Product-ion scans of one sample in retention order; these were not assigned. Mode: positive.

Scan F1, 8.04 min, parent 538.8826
89.062 81
102.069 27
133.090 100
144.081 30
166.095 82
177.118 94
178.125 21
195.094 30
289.167 40
333.193 55
365.113 36

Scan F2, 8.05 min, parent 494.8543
80.055 9
89.061 100
102.071 31
124.085 9
133.088 100
144.079 49
155.104 20
166.094 13
177.117 60
188.109 10
221.141 10
289.172 14
333.196 29
375.210 10
377.225 28
413.297 11
481.269 10

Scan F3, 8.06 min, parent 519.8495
89.062 7
133.088 10
144.080 9
177.115 10
184.078 7
319.214 4
333.197 4
337.213 10
377.224 6
516.340 4
519.850 100

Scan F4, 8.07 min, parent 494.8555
71.087 17
89.061 78
102.073 24
133.089 100
134.087 16
144.078 25
166.094 29
177.115 69
184.078 17
289.169 25
333.199 51
377.227 24
419.236 23
481.267 17

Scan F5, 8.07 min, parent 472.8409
85.103 15
89.061 57
102.068 15
133.089 100
144.078 17
166.094 17
177.115 53
188.108 13
221.141 17
251.089 13
277.100 10
279.047 11
289.169 20
333.194 18
377.227 22
419.237 12
437.246 12
450.302 9

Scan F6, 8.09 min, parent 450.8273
89.062 100
107.072 24
133.088 97
134.088 24
144.081 46
177.113 30
221.145 44
377.224 30
421.255 25

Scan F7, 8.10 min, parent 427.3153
89.061 1
133.089 3
251.093 1
311.303 2
365.115 4
427.315 100

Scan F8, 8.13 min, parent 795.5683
89.061 1
133.089 2
184.077 3
255.237 1
283.272 1
775.595 1
792.618 1
795.567 100

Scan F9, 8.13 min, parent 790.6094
85.103 6
89.062 51
117.093 8
131.076 6
133.089 100
134.094 6
135.104 6
177.117 65
178.120 6
183.216 17
184.079 72
185.082 8
221.144 18
227.239 12
271.272 19
309.285 19
315.298 14
603.553 26
605.564 26
606.573 12
607.578 6
773.590 18
774.575 8
787.499 45
787.999 43
788.502 24
789.000 9
790.609 54

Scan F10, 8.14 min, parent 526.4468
89.062 44
133.089 100
134.090 10
177.118 28
221.142 5
239.154 7
283.186 10
327.211 51
328.215 9
337.212 13
523.624 8

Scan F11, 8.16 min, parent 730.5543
89.062 3
133.089 10
177.116 4
184.078 8
221.144 1
255.239 100
256.243 18
257.245 2
299.267 1
377.277 25
378.282 6
379.283 1
713.522 2
730.553 6

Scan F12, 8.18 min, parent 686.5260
89.062 4
133.089 7
177.117 3
255.239 100
256.243 16
257.243 2
669.495 2
686.530 3

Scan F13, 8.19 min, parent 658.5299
85.106 7
89.062 83
113.135 15
117.097 10
131.074 12
133.089 100
134.091 12
177.117 63
183.212 16
221.146 19
227.240 12
265.264 10
271.272 22
309.290 47
310.291 17
315.296 14
316.299 7
365.116 22
415.262 9
641.504 29
642.504 12
655.422 15
655.474 7
655.916 9
658.526 29

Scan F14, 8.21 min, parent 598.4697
89.062 2
133.089 4
177.116 2
255.239 100
256.243 18
257.244 2
581.444 1

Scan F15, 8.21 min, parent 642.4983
89.061 2
133.089 5
177.118 3
184.081 3
255.239 100
256.241 20
309.290 9
365.114 2
597.472 2

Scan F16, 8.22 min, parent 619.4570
184.081 2
287.957 3
289.951 5
291.949 2
292.932 2
309.292 4
329.969 2
331.964 6
333.957 3
349.975 2
351.971 5
353.964 4
391.985 2
393.982 16
413.986 8
415.987 9
416.966 2
455.998 15
457.993 4
476.008 14
478.003 31
479.004 3
496.009 2
540.021 70
541.024 6
558.031 23
559.036 2
619.458 100

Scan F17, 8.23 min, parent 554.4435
89.063 1
133.089 3
177.116 1
255.239 100
256.244 19
257.248 1

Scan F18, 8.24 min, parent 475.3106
147.119 2
175.020 3
251.054 81
252.056 12
269.064 2
307.118 100
308.122 17
309.122 2
325.127 2
363.182 98
364.185 24
365.188 3
419.249 11
420.250 4
472.344 4
473.352 1

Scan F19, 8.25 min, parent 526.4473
89.061 70
133.089 100
177.113 23
183.216 14
327.208 17
509.421 32
523.616 22

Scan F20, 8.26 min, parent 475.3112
147.120 2
175.020 2
251.054 93
252.057 12
253.058 1
269.064 2
307.118 100
308.121 18
309.123 2
325.128 2
363.182 88
364.185 22
365.190 2
381.191 1
419.246 8
420.249 2
472.347 8
473.352 2

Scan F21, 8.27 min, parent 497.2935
255.243 3
364.183 3
365.114 2
441.230 26
442.234 6
494.582 21
495.583 8
497.293 100

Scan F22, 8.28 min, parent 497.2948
253.063 3
308.123 2
365.192 3
441.230 26
442.233 5
494.578 20
495.583 6
497.293 100

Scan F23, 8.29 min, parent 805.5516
133.090 1
184.078 8
281.255 6
282.259 6
283.261 1
309.287 2
801.605 1
802.596 1
802.719 1
805.552 100

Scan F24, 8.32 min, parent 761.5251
125.002 1
133.089 1
184.079 34
185.081 2
186.085 1
281.255 6
282.260 4
283.261 2
309.283 1
365.120 1
758.572 1
759.661 1
761.526 100

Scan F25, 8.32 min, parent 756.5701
89.062 3
125.004 1
133.088 8
177.118 3
184.079 60
185.084 3
221.146 1
263.245 2
281.256 100
282.260 21
283.259 2
307.273 2
325.278 1
365.118 2
411.230 1
413.337 1
739.540 2
756.570 6

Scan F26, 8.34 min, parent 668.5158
89.062 2
133.090 5
177.116 2
281.256 100
282.259 21
283.262 1
325.284 1
622.047 1
651.489 2
668.516 2

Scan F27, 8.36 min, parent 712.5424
89.061 2
133.088 6
177.117 1
237.228 2
263.247 2
281.256 100
282.260 27
325.281 3
365.117 4
367.251 2
695.503 2
712.542 3

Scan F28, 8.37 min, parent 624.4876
89.063 2
133.088 3
177.115 2
281.256 99
282.259 22
283.263 2
331.963 1
393.983 1
413.987 2
415.985 2
456.005 1
476.010 2
478.003 3
540.023 9
541.025 1
558.033 3
607.461 1
622.048 100

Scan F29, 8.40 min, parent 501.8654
89.062 26
102.071 17
133.089 100
166.095 27
177.117 83
203.064 19
289.170 20
307.267 23
333.200 32
365.121 18
377.228 15
499.369 35

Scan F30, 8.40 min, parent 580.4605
89.062 1
133.088 3
177.119 1
281.256 100
282.261 22
283.264 3
307.272 1

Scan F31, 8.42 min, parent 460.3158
89.063 6
133.090 16
144.081 6
177.120 4
221.145 5
333.200 8
377.228 7
437.245 7
457.310 10
457.365 4
457.805 10
458.314 4
460.316 100

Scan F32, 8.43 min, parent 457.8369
89.065 52
133.090 100
166.091 30
177.116 69
188.107 35
331.226 66
333.199 44
377.229 33
437.254 49
455.342 86

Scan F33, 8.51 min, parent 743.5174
133.089 1
184.079 2
307.273 2
308.277 3
309.281 2
743.516 100

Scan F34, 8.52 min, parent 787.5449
125.004 2
133.092 1
184.079 91
185.082 4
186.084 1
307.275 5
308.275 5
309.281 1
365.113 1
603.551 4
604.551 2
605.570 6
606.572 2
721.526 1
785.677 3
787.545 100

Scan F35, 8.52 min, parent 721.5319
81.072 1
89.062 3
95.087 1
109.103 1
133.091 6
137.136 1
177.116 2
184.080 4
289.262 2
307.273 82
308.276 17
309.280 2
351.300 2
365.121 3
719.518 1
721.531 100

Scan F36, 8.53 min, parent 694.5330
89.063 3
95.089 1
133.090 6
177.118 3
289.262 1
307.273 100
308.276 23
309.280 2
351.301 2
677.506 2
694.535 3

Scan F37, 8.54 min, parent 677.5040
89.062 3
95.088 1
121.105 1
123.121 1
133.090 5
135.120 1
147.123 1
177.117 1
289.261 1
307.273 85
308.275 21
309.277 2
351.302 1
677.503 100

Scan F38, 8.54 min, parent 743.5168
86.094 1
133.087 1
177.115 1
184.078 17
185.081 1
307.272 2
308.274 3
308.303 1
309.282 2
365.116 2
603.552 4
604.558 3
605.574 1
677.488 1
740.480 1
743.517 100

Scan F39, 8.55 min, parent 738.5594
89.062 5
109.106 2
125.002 2
133.089 8
177.115 4
184.079 67
185.082 13
186.084 3
307.273 100
308.277 17
309.284 3
351.304 2
365.117 3
379.291 3
677.507 2
721.530 4
722.521 2
735.502 3
735.596 8
736.600 3
738.560 5

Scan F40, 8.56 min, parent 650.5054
89.063 2
95.088 1
109.105 1
133.089 5
177.117 3
289.263 1
307.273 100
308.276 25
309.279 3
351.302 1
633.476 2
650.507 1

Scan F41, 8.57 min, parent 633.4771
81.072 1
89.062 4
95.087 2
123.119 1
133.089 4
137.138 1
149.138 1
177.116 1
184.080 5
289.260 1
307.272 86
308.276 20
309.281 3
365.118 1
631.455 1
633.476 100

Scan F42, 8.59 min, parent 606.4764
89.061 2
95.088 2
133.089 3
137.137 1
151.150 1
177.114 2
307.272 100
308.276 22
309.281 2
351.298 1
365.116 2
589.449 1

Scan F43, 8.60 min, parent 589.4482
89.062 2
95.089 2
121.104 3
133.089 5
283.268 6
307.273 70
308.275 15
309.282 2
365.114 2
587.430 6
587.569 3
589.448 100

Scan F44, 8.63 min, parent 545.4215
283.272 10
307.272 27
308.273 7
545.420 100

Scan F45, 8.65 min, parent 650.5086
89.063 2
109.107 1
123.120 1
133.091 4
135.124 1
177.117 2
184.083 1
307.276 100
308.279 23
309.289 6
633.481 2
634.489 1
646.416 2
646.919 18
647.417 21
647.920 4
648.424 3
650.504 2

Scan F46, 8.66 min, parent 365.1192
347.104 4
365.120 100

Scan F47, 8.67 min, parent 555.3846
89.063 4
133.091 6
144.080 2
166.100 3
177.119 3
188.112 1
221.147 1
289.174 1
309.288 1
333.203 3
365.123 1
377.232 2
457.325 1
525.306 1
525.352 1
552.378 1
553.273 2
555.383 100

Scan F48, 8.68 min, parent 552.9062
89.062 72
124.084 16
133.090 100
144.081 19
166.096 21
177.119 41
178.122 21
221.155 13
333.201 19
334.205 12
341.319 16
365.120 24
377.233 32

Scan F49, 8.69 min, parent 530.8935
85.103 15
87.048 11
89.063 50
102.073 11
133.091 100
144.081 35
166.095 23
177.118 81
188.112 24
199.100 14
221.149 12
289.175 21
331.186 11
333.202 25
377.231 30
419.250 13
421.259 16
422.257 12
427.319 18
525.303 18

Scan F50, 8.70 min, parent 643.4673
89.064 1
133.089 1
177.118 1
184.080 1
295.279 2
296.279 2
297.286 1
309.291 10
310.293 2
349.194 1
375.216 1
643.465 100

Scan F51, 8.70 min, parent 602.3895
307.276 3
309.291 17
310.296 5
365.121 2
599.438 100
600.442 45
602.389 54

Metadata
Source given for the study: food metagenome
MS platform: maXis
Material: Infant_formula_NFS
Setting: liquid
Extract: ethanol-water (9:1)
Food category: food_source_plant
Method: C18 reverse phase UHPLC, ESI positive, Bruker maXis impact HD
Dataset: GFOP - Food - Beverage - Data set 1
Keywords: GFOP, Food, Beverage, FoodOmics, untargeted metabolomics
